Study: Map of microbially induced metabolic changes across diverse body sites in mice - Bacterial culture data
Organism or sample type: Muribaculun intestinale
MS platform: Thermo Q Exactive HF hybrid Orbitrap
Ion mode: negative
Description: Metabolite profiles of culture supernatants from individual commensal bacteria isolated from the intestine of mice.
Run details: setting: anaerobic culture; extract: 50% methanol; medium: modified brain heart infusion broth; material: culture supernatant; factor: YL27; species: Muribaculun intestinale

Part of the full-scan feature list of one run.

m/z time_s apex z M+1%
613.264 502 3.9e4 - -
136.909 502 3.9e4 - -
306.093 502 3.3e4 1 10
628.307 502 3.1e4 1 30
573.250 502 3.1e4 - -
157.011 502 2.3e4 - -
362.874 502 2.1e4 - -
158.846 502 2.1e4 - -
187.006 502 1.8e4 - -
194.923 502 1.8e4 - -
215.052 502 1.6e4 - -
174.088 503 8.5e4 - -
304.033 503 4.0e4 - -
618.260 503 3.9e4 - -
503.160 503 3.6e4 1 23
252.145 503 2.4e4 - -
399.271 503 1.3e4 - -
232.093 504 5.6e4 - -
243.059 504 3.8e4 - -
145.098 504 2.7e4 - -
290.134 504 2.3e4 - -
288.119 504 1.9e4 - -
478.677 504 1.6e4 - -
335.132 504 1.5e4 - -
463.266 504 1.4e4 - -
302.134 504 1.2e4 - -
284.135 505 1.1e5 - -
660.309 505 4.7e4 1 33
346.054 505 3.7e4 - -
566.748 505 3.0e4 2 67
353.181 505 1.7e4 - -
117.919 505 5.1e4 - -
461.187 505 5.0e4 1 19
586.282 505 4.6e4 1 23
318.129 505 2.3e4 - -
456.208 505 2.3e4 - -
550.213 506 9.2e4 1 19
171.006 506 2.4e4 - -
511.323 506 1.6e4 - -
100.914 506 1.5e4 - -
